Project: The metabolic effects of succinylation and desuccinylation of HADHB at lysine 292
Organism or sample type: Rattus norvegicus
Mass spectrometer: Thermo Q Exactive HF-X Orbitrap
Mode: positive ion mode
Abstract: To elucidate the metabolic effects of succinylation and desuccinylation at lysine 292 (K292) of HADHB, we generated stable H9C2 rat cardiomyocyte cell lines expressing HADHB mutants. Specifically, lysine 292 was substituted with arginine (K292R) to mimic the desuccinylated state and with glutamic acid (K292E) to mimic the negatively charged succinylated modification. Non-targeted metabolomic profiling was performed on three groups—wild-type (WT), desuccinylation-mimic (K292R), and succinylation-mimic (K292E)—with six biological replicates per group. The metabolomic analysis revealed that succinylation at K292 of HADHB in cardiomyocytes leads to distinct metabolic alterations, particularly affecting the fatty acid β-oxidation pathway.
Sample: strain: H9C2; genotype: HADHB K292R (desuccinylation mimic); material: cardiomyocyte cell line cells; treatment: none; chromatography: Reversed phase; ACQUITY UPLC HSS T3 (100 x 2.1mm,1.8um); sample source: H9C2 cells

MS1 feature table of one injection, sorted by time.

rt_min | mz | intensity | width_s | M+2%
0.98 | 403.0298 | 3.9e6 | 2 | -
0.98 | 172.9569 | 3.2e6 | 8 | -
0.98 | 299.0435 | 3.0e6 | 5 | -
0.98 | 244.0794 | 2.6e6 | 5 | -
0.98 | 289.9444 | 2.5e6 | 3 | -
0.98 | 138.0743 | 1.9e6 | 5 | -
0.98 | 456.9442 | 1.4e6 | 4 | -
0.99 | 126.0218 | 9.3e6 | 3 | -
0.99 | 76.0400 | 8.0e6 | 9 | -
0.99 | 144.0480 | 7.7e6 | 3 | -
0.99 | 170.0421 | 7.6e6 | 6 | -
0.99 | 131.1179 | 4.1e6 | 68 | -
0.99 | 311.9839 | 2.7e6 | 3 | -
0.99 | 142.0262 | 1.7e6 | 9 | -
0.99 | 516.6751 | 1.6e6 | 8 | -
0.99 | 178.0086 | 1.4e6 | 10 | -
1.00 | 75.0448 | 9.7e6 | 6 | -
1.00 | 333.9642 | 2.6e6 | 3 | -
1.00 | 128.0710 | 2.0e6 | 9 | -
1.00 | 400.8071 | 1.9e6 | 8 | -
1.00 | 384.1514 | 1.6e6 | 5 | -
1.00 | 464.0891 | 1.4e6 | 5 | -
1.00 | 572.6377 | 1.1e6 | 8 | -
1.00 | 532.6503 | 1.1e6 | 8 | -
1.00 | 414.7363 | 1.1e6 | 8 | -
1.00 | 332.7975 | 9.8e5 | 8 | -
1.00 | 576.6748 | 8.1e5 | 5 | -
1.02 | 260.8631 | 6.8e6 | 10 | -
1.02 | 131.0106 | 4.5e6 | 9 | -
1.02 | 113.0003 | 3.5e6 | 7 | -
1.02 | 122.0967 | 2.1e6 | 10 | -
1.02 | 356.7764 | 1.7e6 | 8 | -
1.02 | 100.9888 | 1.7e6 | 6 | -
1.02 | 204.0867 | 1.6e6 | 5 | -
1.02 | 181.0493 | 1.5e6 | 8 | -
1.02 | 438.7804 | 1.3e6 | 8 | -
1.02 | 262.8601 | 1.2e6 | 8 | -
1.02 | 334.7942 | 9.9e5 | 8 | -
1.02 | 392.7519 | 9.0e5 | 8 | -
1.02 | 366.1397 | 9.0e5 | 4 | -
1.02 | 157.0855 | 8.6e5 | 8 | -
1.03 | 342.8477 | 4.1e6 | 9 | -
1.03 | 472.6936 | 1.4e6 | 8 | -
1.03 | 378.7771 | 1.4e6 | 8 | -
1.03 | 460.7620 | 1.2e6 | 8 | -
1.03 | 167.0926 | 1.2e6 | 4 | -
1.03 | 240.8594 | 1.1e6 | 6 | -
1.03 | 504.6286 | 9.0e5 | 4 | -
1.03 | 137.0961 | 8.9e5 | 6 | -
1.03 | 458.7636 | 8.4e5 | 7 | -
1.04 | 75.0640 | 7.7e6 | 14 | -
1.04 | 136.0219 | 6.1e6 | 316 | -
1.04 | 155.1067 | 2.3e6 | 9 | -
1.04 | 144.0657 | 1.9e6 | 9 | -
1.04 | 369.3509 | 1.5e6 | 8 | -
1.04 | 378.8243 | 1.4e6 | 8 | -
1.04 | 111.0920 | 1.2e6 | 8 | -
1.04 | 530.6501 | 1.0e6 | 6 | -
1.04 | 216.8812 | 1.0e6 | 8 | -
1.04 | 151.0969 | 8.1e5 | 8 | -
1.06 | 183.0808 | 7.9e6 | 8 | -
1.06 | 110.0602 | 2.0e6 | 9 | -
1.06 | 291.2524 | 1.6e6 | 8 | -
1.06 | 344.8447 | 1.5e6 | 8 | -
1.06 | 173.1171 | 1.4e6 | 8 | -
1.06 | 146.0812 | 1.3e6 | 8 | -
1.06 | 122.0604 | 1.1e6 | 8 | -
1.06 | 470.6968 | 8.3e5 | 6 | -
1.06 | 482.7447 | 8.1e5 | 7 | -
1.07 | 145.1222 | 9.4e5 | 8 | -
1.07 | 198.0974 | 9.1e5 | 8 | -
1.08 | 88.0399 | 3.9e6 | 75 | -
1.08 | 192.1598 | 1.5e6 | 3 | -
1.08 | 108.0450 | 1.4e6 | 8 | -
1.08 | 96.0451 | 1.2e6 | 6 | -
1.08 | 124.0588 | 9.1e5 | 7 | -
1.09 | 130.0868 | 8.9e6 | 6 | -
1.09 | 139.1119 | 4.1e6 | 44 | -
1.09 | 199.1690 | 3.6e6 | 117 | -
1.09 | 158.1540 | 3.4e6 | 13 | -
1.09 | 143.1070 | 3.2e6 | 10 | -
1.09 | 137.1323 | 2.9e6 | 9 | -
1.09 | 129.0914 | 2.8e6 | 9 | -
1.09 | 151.1118 | 2.6e6 | 9 | -
1.09 | 355.0700 | 2.4e6 | 11 | -
1.09 | 125.0961 | 2.4e6 | 9 | -
1.09 | 235.1697 | 1.8e6 | 8 | -
1.09 | 129.1024 | 1.7e6 | 8 | -
1.09 | 143.0336 | 1.5e6 | 8 | -
1.09 | 83.0497 | 1.5e6 | 8 | -
1.09 | 97.0291 | 1.4e6 | 8 | -
1.09 | 113.0964 | 1.2e6 | 8 | -
1.09 | 121.1014 | 1.1e6 | 8 | -
1.09 | 161.0806 | 1.1e6 | 8 | -
1.09 | 220.0093 | 1.1e6 | 6 | -
1.09 | 117.0548 | 8.3e5 | 6 | -
1.09 | 419.3162 | 8.2e5 | 7 | -
1.11 | 101.0601 | 7.2e6 | 11 | -
1.11 | 445.1201 | 5.4e6 | 13 | 27
1.11 | 153.1277 | 5.3e6 | 12 | -
1.11 | 109.1015 | 4.9e6 | 23 | -
1.11 | 81.0704 | 3.9e6 | 14 | -
1.11 | 99.0808 | 3.7e6 | 14 | -
1.11 | 113.0601 | 3.6e6 | 18 | -
1.11 | 224.1282 | 3.4e6 | 5 | -
1.11 | 111.0807 | 3.2e6 | 11 | -
1.11 | 140.0685 | 3.1e6 | 4 | -
1.11 | 371.1009 | 2.9e6 | 8 | -
1.11 | 184.0588 | 2.9e6 | 8 | -
1.11 | 127.1117 | 2.3e6 | 10 | -
1.11 | 107.0858 | 2.2e6 | 8 | -
1.11 | 127.0755 | 2.1e6 | 9 | -
1.11 | 89.0602 | 2.0e6 | 8 | -
1.11 | 169.1223 | 1.9e6 | 8 | -
1.11 | 322.8615 | 1.8e6 | 9 | -
1.11 | 206.0405 | 1.7e6 | 8 | -
1.11 | 164.1365 | 1.6e6 | 9 | -
1.11 | 255.0002 | 1.5e6 | 6 | -
1.11 | 135.0807 | 1.5e6 | 8 | -
1.11 | 496.7408 | 1.4e6 | 2 | -
1.11 | 520.1406 | 1.3e6 | 8 | -
1.11 | 149.0962 | 1.3e6 | 8 | -
1.11 | 133.0859 | 1.2e6 | 6 | -
1.11 | 299.0618 | 1.2e6 | 8 | -
1.11 | 402.8041 | 1.0e6 | 8 | -
1.11 | 183.1011 | 9.8e5 | 8 | -
1.11 | 275.0270 | 8.7e5 | 5 | -
1.11 | 312.9581 | 8.6e5 | 5 | -
1.11 | 105.0703 | 8.5e5 | 7 | -
1.11 | 76.0650 | 8.2e5 | 8 | -
1.12 | 145.0498 | 8.1e6 | 60 | -
1.12 | 382.8657 | 7.8e6 | 5 | -
1.12 | 197.0406 | 6.0e6 | 5 | -
1.12 | 320.8654 | 5.8e6 | 9 | -
1.12 | 79.0217 | 4.5e6 | 6 | -
1.12 | 404.8479 | 3.4e6 | 3 | -
1.12 | 99.0446 | 2.8e6 | 10 | -
1.12 | 316.9999 | 2.7e6 | 4 | -
1.12 | 130.0652 | 2.1e6 | 10 | -
1.12 | 171.1378 | 1.4e6 | 8 | -
1.12 | 233.0415 | 1.4e6 | 3 | -
1.12 | 436.7814 | 1.4e6 | 9 | -
1.12 | 374.9583 | 1.0e6 | 4 | -
1.12 | 113.9639 | 9.9e5 | 5 | -
1.12 | 306.8712 | 8.2e5 | 8 | -
1.13 | 122.0715 | 9.5e6 | 2 | -
1.13 | 127.0394 | 8.6e6 | 11 | -
1.13 | 240.9253 | 3.5e6 | 5 | -
1.13 | 223.0641 | 3.3e6 | 11 | -
1.13 | 502.8269 | 2.7e6 | 3 | -
1.13 | 128.1434 | 2.5e6 | 10 | -
1.14 | 226.0451 | 9.3e6 | 4 | -
1.14 | 171.1496 | 7.4e6 | 4 | -
1.14 | 374.0378 | 7.0e6 | 4 | -
1.14 | 115.0756 | 6.6e6 | 14 | -
1.14 | 472.0019 | 5.3e6 | 4 | -
1.14 | 112.0508 | 4.1e6 | 3 | -
1.14 | 152.0711 | 3.6e6 | 4 | -
1.14 | 85.0290 | 3.0e6 | 22 | -
1.16 | 635.1424 | 9.6e6 | 4 | -
1.16 | 168.0661 | 7.8e6 | 4 | -
1.16 | 121.0650 | 7.6e6 | 4 | -
1.16 | 75.0448 | 7.5e6 | 10 | -
1.16 | 124.0396 | 7.3e6 | 4 | -
1.16 | 129.0522 | 7.2e6 | 4 | -
1.16 | 223.0337 | 6.6e6 | 3 | -
1.16 | 215.0163 | 5.8e6 | 4 | -
1.16 | 179.0484 | 5.4e6 | 3 | -
1.16 | 346.0460 | 5.4e6 | 4 | -
1.16 | 137.0595 | 5.3e6 | 5 | -
1.16 | 267.0594 | 5.2e6 | 4 | -
1.16 | 241.0233 | 5.0e6 | 6 | -
1.16 | 201.0525 | 4.8e6 | 2 | -
1.16 | 152.0318 | 4.0e6 | 3 | -
1.16 | 392.0343 | 3.7e6 | 3 | -
1.16 | 90.0457 | 3.5e6 | 4 | -
1.16 | 213.1236 | 3.3e6 | 6 | -
1.16 | 77.0214 | 2.9e6 | 3 | -
1.17 | 118.0652 | 6.5e6 | 5 | -
1.17 | 113.0351 | 5.6e6 | 25 | -
1.17 | 208.0633 | 5.5e6 | 5 | -
1.17 | 244.8164 | 3.4e6 | 6 | -
1.17 | 109.0651 | 3.3e6 | 14 | -
1.17 | 294.2281 | 3.3e6 | 7 | -
1.18 | 113.0401 | 7.4e6 | 4 | -
1.18 | 195.0649 | 5.5e6 | 76 | -
1.18 | 87.0939 | 4.7e6 | 5 | -
1.18 | 193.0681 | 4.0e6 | 7 | -
1.18 | 87.1035 | 2.9e6 | 7 | -
1.19 | 166.0661 | 4.6e6 | 4 | -
1.19 | 131.7053 | 2.7e6 | 5 | -
1.20 | 134.0447 | 2.7e6 | 28 | -
1.22 | 140.1435 | 1.1e7 | 5 | -
1.22 | 133.0991 | 1.1e7 | 9 | -
1.22 | 161.1275 | 1.1e7 | 6 | -
1.22 | 92.1348 | 8.1e6 | 6 | -
1.22 | 132.0870 | 7.2e6 | 8 | -
1.22 | 183.1097 | 3.9e6 | 4 | -
1.22 | 296.0245 | 2.6e6 | 4 | -
1.23 | 164.9300 | 1.1e7 | 23 | -
1.23 | 173.1286 | 3.2e6 | 4 | -
1.23 | 156.1385 | 2.7e6 | 10 | -
1.24 | 82.0657 | 2.4e6 | 4 | -
1.25 | 137.0461 | 7.6e6 | 37 | -
1.25 | 240.9253 | 3.3e6 | 10 | -
1.25 | 156.0766 | 2.3e6 | 21 | -
1.25 | 313.2352 | 1.9e6 | 40 | -
1.25 | 196.9615 | 1.8e6 | 21 | -
1.27 | 93.6023 | 6.0e6 | 13 | -
1.27 | 142.0263 | 4.3e6 | 34 | -
1.27 | 85.0765 | 3.8e6 | 5 | -
1.27 | 128.0710 | 2.3e6 | 69 | -
1.27 | 85.0654 | 1.6e6 | 11 | -
1.27 | 180.9040 | 1.5e6 | 10 | -
1.27 | 116.9949 | 1.4e6 | 8 | -
1.28 | 104.0710 | 2.4e6 | 39 | -
1.28 | 151.0620 | 2.3e6 | 4 | -
1.28 | 271.0749 | 1.4e6 | 8 | -
1.28 | 229.9070 | 1.3e6 | 9 | -
1.28 | 520.1403 | 1.2e6 | 24 | -
1.29 | 96.0422 | 3.4e6 | 18 | -
1.29 | 426.9923 | 2.0e6 | 15 | -
1.29 | 370.0516 | 1.7e6 | 4 | -
1.29 | 405.0094 | 1.5e6 | 44 | -
1.29 | 157.1223 | 1.5e6 | 4 | -
1.29 | 333.0637 | 1.4e6 | 6 | -
1.29 | 357.2606 | 1.1e6 | 16 | -
1.29 | 146.1722 | 1.0e6 | 23 | -
1.30 | 348.0698 | 1.0e7 | 4 | -
1.30 | 245.1495 | 4.7e6 | 12 | -
1.30 | 147.1129 | 4.4e6 | 111 | -
1.30 | 444.0319 | 2.0e6 | 36 | -
1.30 | 195.0999 | 1.7e6 | 17 | -
1.30 | 350.9869 | 1.7e6 | 39 | -
1.30 | 89.1080 | 1.7e6 | 21 | -
1.30 | 214.0886 | 8.8e5 | 11 | -
1.30 | 251.0001 | 8.5e5 | 24 | -
1.32 | 123.0446 | 1.1e7 | 4 | -
1.32 | 147.0441 | 4.4e6 | 3 | -
1.32 | 242.1000 | 3.0e6 | 18 | -
1.32 | 191.0483 | 2.5e6 | 3 | -
1.32 | 124.0394 | 1.5e6 | 7 | -
1.32 | 320.8655 | 1.5e6 | 17 | -
1.32 | 299.0620 | 9.2e5 | 25 | -
1.33 | 284.0982 | 1.1e7 | 9 | -
1.33 | 108.0811 | 4.4e6 | 46 | -
1.33 | 299.5105 | 3.0e6 | 4 | -
1.33 | 150.0269 | 2.9e6 | 78 | -
1.33 | 306.0802 | 2.8e6 | 8 | -
1.33 | 302.1441 | 2.2e6 | 49 | -
1.33 | 125.0211 | 2.0e6 | 6 | -
1.33 | 180.1021 | 1.5e6 | 7 | -
1.33 | 262.1643 | 1.4e6 | 9 | -
1.33 | 309.2042 | 1.3e6 | 10 | -
1.33 | 135.0027 | 1.2e6 | 14 | -
1.33 | 196.0967 | 9.2e5 | 7 | -
1.34 | 152.0565 | 9.6e6 | 9 | -
1.34 | 220.1181 | 6.2e6 | 21 | -
1.34 | 248.0324 | 5.6e6 | 5 | -
1.34 | 176.0659 | 5.2e6 | 7 | -
1.34 | 362.0860 | 4.4e6 | 7 | -
1.34 | 110.0604 | 3.3e6 | 20 | -
1.34 | 238.1477 | 2.7e6 | 8 | -
1.34 | 415.1631 | 2.3e6 | 6 | -
1.34 | 307.1224 | 2.2e6 | 7 | -
1.34 | 132.1171 | 1.9e6 | 6 | -
1.34 | 93.1440 | 1.5e6 | 5 | -
1.34 | 184.0835 | 1.4e6 | 13 | -
1.34 | 109.5219 | 1.2e6 | 5 | -
1.34 | 89.0796 | 1.1e6 | 28 | -
1.34 | 153.9788 | 1.1e6 | 25 | -
1.34 | 132.0828 | 1.0e6 | 7 | -
1.34 | 102.0593 | 9.8e5 | 5 | -
1.34 | 502.8248 | 8.3e5 | 4 | -
1.35 | 323.0706 | 5.8e6 | 5 | -
1.35 | 174.9538 | 1.9e6 | 29 | -
1.35 | 364.1173 | 1.7e6 | 7 | -
1.35 | 222.0959 | 1.3e6 | 5 | -
1.35 | 270.9334 | 1.3e6 | 24 | -
1.35 | 189.1126 | 1.2e6 | 7 | -
1.35 | 324.0672 | 1.0e6 | 6 | -
1.35 | 454.1818 | 1.0e6 | 5 | -
1.35 | 593.1572 | 9.4e5 | 19 | -
1.35 | 105.0339 | 9.2e5 | 22 | -
1.35 | 245.1371 | 9.2e5 | 5 | -
1.35 | 317.1153 | 9.1e5 | 21 | -
1.37 | 86.0605 | 1.1e7 | 11 | -
1.37 | 150.0775 | 2.1e6 | 4 | -
1.37 | 314.0911 | 2.0e6 | 4 | -
1.37 | 214.0247 | 1.3e6 | 7 | -
1.37 | 210.0092 | 1.2e6 | 24 | -
1.38 | 452.2513 | 5.0e6 | 6 | -
1.38 | 208.1127 | 4.7e6 | 6 | -
1.38 | 271.0917 | 3.5e6 | 5 | -
1.38 | 210.1288 | 1.3e6 | 20 | -
1.38 | 225.1167 | 1.2e6 | 5 | -
1.38 | 97.0891 | 8.4e5 | 5 | -
1.38 | 175.0868 | 8.1e5 | 7 | -
1.39 | 227.1263 | 1.1e7 | 26 | -
1.39 | 300.6770 | 5.1e6 | 5 | -
1.39 | 203.0815 | 4.2e6 | 6 | -
1.39 | 192.7885 | 2.2e6 | 6 | -
1.39 | 236.9569 | 1.6e6 | 29 | -
1.39 | 593.2503 | 1.5e6 | 5 | -
1.39 | 234.1335 | 1.2e6 | 12 | -
1.39 | 96.0454 | 1.1e6 | 22 | -
1.39 | 283.1643 | 1.1e6 | 5 | -
1.39 | 294.1800 | 1.1e6 | 4 | -
1.39 | 404.0262 | 1.1e6 | 16 | -
1.39 | 110.0263 | 8.3e5 | 5 | -
1.39 | 293.0750 | 8.2e5 | 4 | -
1.40 | 381.2141 | 3.6e6 | 7 | -
1.40 | 280.1630 | 2.9e6 | 121 | -
1.40 | 189.1235 | 2.8e6 | 8 | -
1.40 | 219.1341 | 1.4e6 | 13 | -
1.40 | 332.9339 | 1.3e6 | 19 | -
1.40 | 243.0737 | 1.1e6 | 4 | -
1.40 | 181.1222 | 9.8e5 | 20 | -
1.40 | 111.0538 | 9.1e5 | 6 | -
1.40 | 474.2329 | 8.4e5 | 3 | -
1.42 | 251.1497 | 1.1e6 | 4 | -
1.43 | 126.0219 | 3.6e6 | 34 | -
1.43 | 155.1068 | 1.8e6 | 29 | -
1.43 | 266.7929 | 8.8e5 | 7 | -
1.44 | 231.0834 | 3.1e6 | 7 | -
1.44 | 656.2842 | 2.3e6 | 8 | -
1.44 | 213.9827 | 1.9e6 | 28 | -
1.44 | 101.0715 | 1.4e6 | 19 | -
1.44 | 139.0756 | 1.2e6 | 25 | -
1.44 | 84.0580 | 8.2e5 | 16 | -
1.44 | 115.0504 | 8.1e5 | 18 | -
1.45 | 247.1289 | 1.4e6 | 22 | -
1.45 | 98.9771 | 8.5e5 | 7 | -
1.47 | 151.0969 | 7.4e6 | 8 | -
1.47 | 168.1233 | 2.8e6 | 7 | -
1.47 | 189.0523 | 1.9e6 | 8 | -
1.47 | 519.1418 | 1.6e6 | 7 | -
1.47 | 226.0971 | 9.1e5 | 18 | -
1.48 | 162.0583 | 8.7e6 | 11 | -
1.48 | 268.9981 | 1.0e6 | 10 | -
1.49 | 239.0900 | 1.6e6 | 25 | -
1.49 | 291.9070 | 1.5e6 | 26 | -
1.49 | 227.0460 | 1.4e6 | 11 | -
1.49 | 608.0885 | 1.0e6 | 14 | -
1.50 | 652.0536 | 1.0e6 | 15 | -
1.52 | 230.0815 | 1.1e6 | 12 | -
1.52 | 100.5105 | 9.5e5 | 23 | -
1.53 | 389.1317 | 6.3e6 | 9 | -
1.53 | 234.9569 | 4.9e6 | 37 | -
1.53 | 161.0189 | 4.6e6 | 12 | -
1.53 | 378.1329 | 3.7e6 | 11 | -
1.53 | 290.0867 | 3.6e6 | 8 | -
1.53 | 129.0543 | 1.9e6 | 11 | -
1.53 | 286.7913 | 1.7e6 | 10 | -
1.53 | 411.1148 | 1.6e6 | 8 | -
1.53 | 108.0450 | 1.3e6 | 25 | -
1.53 | 164.0297 | 8.8e5 | 20 | -
1.53 | 310.1138 | 8.7e5 | 10 | -
1.54 | 224.1281 | 2.8e6 | 235 | -
1.54 | 150.0552 | 2.1e6 | 8 | -
1.54 | 111.5224 | 1.2e6 | 10 | -
1.54 | 119.0355 | 1.0e6 | 8 | -
1.55 | 301.1419 | 1.2e7 | 64 | -
1.55 | 85.0892 | 8.5e6 | 7 | -
1.55 | 233.1503 | 2.4e6 | 14 | -
1.55 | 249.1263 | 1.5e6 | 11 | -
1.55 | 237.1467 | 1.3e6 | 23 | -
1.55 | 109.5218 | 1.2e6 | 12 | -
1.55 | 167.9984 | 8.7e5 | 19 | -
1.57 | 113.9639 | 4.4e6 | 95 | -
1.57 | 253.9507 | 2.8e6 | 43 | -
1.57 | 99.5126 | 2.1e6 | 52 | -
1.57 | 223.0641 | 2.0e6 | 66 | -
1.57 | 119.0901 | 1.8e6 | 40 | -
1.57 | 536.1648 | 1.5e6 | 22 | -
1.57 | 94.1038 | 1.3e6 | 8 | -
1.57 | 222.1700 | 9.8e5 | 22 | -
1.57 | 206.0405 | 9.4e5 | 17 | -
1.57 | 167.0556 | 9.2e5 | 11 | -
1.58 | 116.0531 | 4.2e6 | 12 | -
1.58 | 269.2093 | 8.1e5 | 16 | -
1.59 | 142.1226 | 1.0e6 | 19 | -
1.60 | 85.5909 | 1.6e6 | 11 | -
1.60 | 77.0391 | 8.2e5 | 6 | -
1.62 | 183.0809 | 6.3e6 | 74 | -
1.62 | 173.9847 | 3.3e6 | 49 | -
1.62 | 85.0765 | 3.1e6 | 4 | -
1.62 | 218.9848 | 1.8e6 | 23 | -
1.62 | 129.0543 | 1.5e6 | 7 | -
1.62 | 610.1865 | 1.4e6 | 28 | -
1.62 | 135.1169 | 1.3e6 | 22 | -
1.62 | 200.0923 | 9.6e5 | 12 | -
1.62 | 173.1173 | 9.2e5 | 7 | -
1.62 | 191.1047 | 8.0e5 | 7 | -
1.63 | 169.1224 | 1.4e6 | 26 | -
1.63 | 268.9979 | 1.4e6 | 9 | -
1.63 | 146.0194 | 1.0e6 | 21 | -
1.63 | 161.0809 | 9.0e5 | 22 | -
1.64 | 95.0497 | 9.2e6 | 7 | -
1.64 | 100.1126 | 3.3e6 | 10 | -
